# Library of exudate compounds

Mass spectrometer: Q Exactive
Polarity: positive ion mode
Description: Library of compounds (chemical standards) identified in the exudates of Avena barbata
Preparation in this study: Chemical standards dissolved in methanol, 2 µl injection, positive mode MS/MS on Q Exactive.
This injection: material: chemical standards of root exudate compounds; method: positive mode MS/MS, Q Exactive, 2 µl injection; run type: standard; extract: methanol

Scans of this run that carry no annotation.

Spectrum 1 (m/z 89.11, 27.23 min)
70.066 = 22
72.045 = 31
72.082 = 100

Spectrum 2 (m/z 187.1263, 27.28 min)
83.087 = 12
88.022 = 88
104.993 = 10
130.939 = 4
142.069 = 6
163.019 = 24
181.029 = 26
187.127 = 100

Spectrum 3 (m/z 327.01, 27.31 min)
98.985 = 100
174.993 = 52
251.001 = 19

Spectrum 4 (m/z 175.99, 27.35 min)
88.022 = 12
116.973 = 61
118.087 = 14
130.033 = 12
131.996 = 36
132.037 = 9
137.171 = 6
149.024 = 100
152.970 = 35
157.975 = 30

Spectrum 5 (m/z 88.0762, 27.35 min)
70.066 = 23
72.045 = 8
72.082 = 23
88.077 = 100

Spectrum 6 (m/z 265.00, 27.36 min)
223.977 = 50
241.988 = 100
256.004 = 31

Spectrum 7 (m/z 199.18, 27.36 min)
74.097 = 15
100.076 = 6
116.973 = 17
131.996 = 13
157.975 = 33
175.986 = 100
176.990 = 5
199.181 = 17

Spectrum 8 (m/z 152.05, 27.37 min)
58.066 = 13
59.074 = 14
89.060 = 2
152.048 = 100

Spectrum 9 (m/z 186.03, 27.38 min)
88.022 = 33
104.993 = 8
163.019 = 96
181.029 = 100

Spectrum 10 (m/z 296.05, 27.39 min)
78.010 = 5
88.077 = 20
184.020 = 94
185.023 = 5
223.978 = 8
240.082 = 59
250.989 = 100
269.036 = 60

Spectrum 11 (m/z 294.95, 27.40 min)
72.087 = 2
83.869 = 1
99.853 = 2
184.020 = 11
196.176 = 1
240.083 = 8
250.988 = 25
269.035 = 13
294.953 = 100

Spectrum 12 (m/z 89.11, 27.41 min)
70.066 = 23
72.045 = 25
72.082 = 100

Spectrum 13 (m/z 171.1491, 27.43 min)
72.045 = 22
83.087 = 5
89.072 = 50
171.150 = 100

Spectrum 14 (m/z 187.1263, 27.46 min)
83.087 = 10
88.022 = 79
104.993 = 10
105.049 = 4
142.069 = 5
163.019 = 24
164.022 = 5
181.029 = 28
182.033 = 4
187.127 = 100

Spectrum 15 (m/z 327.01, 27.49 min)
98.985 = 100
174.993 = 54
251.001 = 24

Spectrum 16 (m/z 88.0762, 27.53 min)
70.066 = 24
72.045 = 8
72.082 = 22
88.077 = 100

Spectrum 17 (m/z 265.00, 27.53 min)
223.978 = 43
241.988 = 100
256.004 = 33

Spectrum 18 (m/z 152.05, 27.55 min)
58.066 = 11
59.050 = 1
59.074 = 16
89.061 = 2
152.048 = 100

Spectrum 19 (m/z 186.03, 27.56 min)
88.022 = 35
104.993 = 7
163.019 = 99
181.029 = 100

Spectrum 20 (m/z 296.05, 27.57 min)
88.077 = 12
184.019 = 86
212.869 = 4
223.978 = 5
240.082 = 47
241.988 = 5
250.988 = 100
269.035 = 53

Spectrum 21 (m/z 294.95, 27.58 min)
128.954 = 1
179.143 = 2
184.020 = 13
193.112 = 2
203.092 = 2
225.045 = 3
240.082 = 10
241.988 = 2
250.988 = 20
269.035 = 8
294.952 = 100

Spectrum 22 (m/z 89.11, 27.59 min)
70.066 = 18
72.045 = 28
72.082 = 100

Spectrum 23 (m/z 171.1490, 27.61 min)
72.045 = 20
83.086 = 5
89.072 = 43
171.150 = 100

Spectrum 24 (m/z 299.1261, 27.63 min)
57.071 = 5
130.939 = 42
153.014 = 10
187.002 = 100
243.064 = 18

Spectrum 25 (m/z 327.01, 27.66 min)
98.985 = 100
174.993 = 49
251.001 = 19
327.009 = 4

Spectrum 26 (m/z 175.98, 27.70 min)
54.958 = 4
88.022 = 10
98.985 = 9
116.973 = 56
118.087 = 8
130.032 = 8
131.996 = 31
149.024 = 100
151.986 = 7
152.970 = 8
157.975 = 25

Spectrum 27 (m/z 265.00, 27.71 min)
223.977 = 41
241.988 = 100
256.004 = 33

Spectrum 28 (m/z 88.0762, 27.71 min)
70.066 = 23
72.045 = 8
72.082 = 23
88.077 = 100

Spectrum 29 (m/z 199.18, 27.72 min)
74.097 = 18
100.076 = 5
116.973 = 16
131.996 = 13
152.970 = 4
157.975 = 31
175.986 = 100
176.990 = 5
199.181 = 16

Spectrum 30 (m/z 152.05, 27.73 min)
58.066 = 12
59.074 = 17
89.061 = 2
152.048 = 100
